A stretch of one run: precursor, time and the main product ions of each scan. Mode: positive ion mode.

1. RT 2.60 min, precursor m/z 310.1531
[70.0224, 0.407], [84.0411, 0.228], [86.0570, 0.109], [104.0167, 0.251], [110.0364, 0.107], [120.0471, 0.356], [129.0704, 0.477], [130.0547, 0.238], [147.0831, 0.465], [217.1116, 0.429], [226.1345, 0.200], [244.1465, 1.000], [245.1089, 0.116], [308.0897, 0.117]

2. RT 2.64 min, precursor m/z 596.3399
[70.0223, 0.097], [127.0542, 0.486], [155.0531, 1.000], [156.0559, 0.094], [169.1069, 0.227], [183.1243, 0.100], [197.1051, 0.170], [226.1346, 0.156], [250.1368, 0.108], [254.1319, 0.254], [272.1439, 0.386], [325.1745, 0.106], [329.1694, 0.313], [596.3395, 0.253]

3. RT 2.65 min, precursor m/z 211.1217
[70.0223, 0.723], [72.0019, 0.175], [98.0228, 0.437], [110.0246, 0.072], [114.0568, 0.521], [127.0538, 0.098], [138.0970, 1.000], [153.0369, 0.097], [154.0449, 0.658], [155.1257, 0.132], [166.0958, 0.089], [183.1239, 0.357], [194.0940, 0.079], [211.1220, 0.956]

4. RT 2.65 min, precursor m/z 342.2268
[70.0223, 0.489], [84.0411, 0.042], [86.0571, 0.489], [110.0357, 0.054], [120.0466, 0.046], [129.0699, 0.043], [132.0698, 0.052], [183.1239, 0.604], [184.1273, 0.060], [187.1195, 0.087], [199.1569, 0.055], [211.1215, 0.081], [229.1343, 1.000], [230.1377, 0.101]

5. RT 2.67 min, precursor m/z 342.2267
[70.0222, 0.657], [86.0570, 0.505], [110.0356, 0.067], [120.0472, 0.084], [129.0706, 0.064], [132.0698, 0.075], [183.1241, 1.000], [184.1268, 0.082], [187.1191, 0.089], [199.1567, 0.046], [211.1219, 0.105], [229.1341, 0.641], [230.1372, 0.067], [245.1667, 0.094]

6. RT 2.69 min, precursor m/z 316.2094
[86.0569, 0.896], [118.0313, 0.065], [120.0471, 0.066], [130.0330, 0.229], [132.0492, 0.436], [132.0695, 0.060], [142.0345, 0.116], [144.0507, 0.353], [146.0303, 0.407], [157.1054, 0.455], [159.0635, 1.000], [170.0332, 0.257], [188.0461, 0.867], [189.0494, 0.067]

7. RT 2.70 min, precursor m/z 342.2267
[70.0223, 0.590], [72.0381, 0.076], [84.0411, 0.166], [86.0568, 1.000], [110.0363, 0.201], [120.0475, 0.180], [129.0700, 0.160], [132.0700, 0.093], [183.1240, 0.793], [184.1278, 0.074], [185.1400, 0.150], [211.1219, 0.097], [229.1343, 0.630], [245.1659, 0.101]

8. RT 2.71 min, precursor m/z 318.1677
[86.0568, 0.219], [117.0240, 0.052], [130.0332, 0.196], [132.0490, 0.495], [133.0520, 0.042], [142.0349, 0.113], [144.0507, 0.371], [146.0305, 0.150], [157.1053, 0.080], [159.0636, 1.000], [160.0491, 0.048], [160.0665, 0.087], [170.0333, 0.241], [188.0460, 0.316]

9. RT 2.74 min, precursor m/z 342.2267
[70.0222, 0.340], [84.0409, 0.046], [86.0569, 0.244], [98.0231, 0.025], [110.0361, 0.062], [120.0474, 0.055], [129.0699, 0.057], [132.0694, 0.033], [183.1241, 0.196], [184.1268, 0.023], [185.1395, 0.043], [211.1220, 0.042], [229.1340, 1.000], [230.1374, 0.126]

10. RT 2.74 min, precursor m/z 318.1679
[84.0406, 0.063], [86.0568, 0.152], [120.0470, 0.093], [129.0709, 0.061], [130.0329, 0.201], [132.0491, 0.493], [133.0520, 0.058], [142.0342, 0.114], [144.0508, 0.341], [146.0304, 0.099], [159.0635, 1.000], [160.0668, 0.120], [170.0334, 0.222], [188.0458, 0.226]

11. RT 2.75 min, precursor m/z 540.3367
[70.0223, 0.134], [86.0569, 0.141], [126.0224, 0.123], [183.1242, 0.609], [184.1273, 0.082], [195.0891, 0.094], [211.1220, 0.545], [212.1249, 0.092], [233.1301, 0.095], [308.1832, 0.166], [312.1787, 0.079], [330.1900, 0.346], [427.2480, 1.000], [428.2515, 0.288]

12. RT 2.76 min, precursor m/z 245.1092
[70.0224, 0.169], [98.0224, 0.063], [103.0182, 0.076], [120.0473, 0.528], [130.0326, 0.058], [132.0488, 0.054], [146.0305, 0.078], [153.0372, 0.137], [154.0451, 1.000], [155.0483, 0.062], [159.0637, 0.118], [172.0858, 0.194], [217.1120, 0.072], [245.1090, 0.059]

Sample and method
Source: Paenibacillus
Instrument: impact HD
This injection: material: bacterial culture extract; time: 96 h; treatment: no additive; medium: Nutrient Broth
Project: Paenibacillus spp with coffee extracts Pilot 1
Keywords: Paenibacillus, Coffee
Accession: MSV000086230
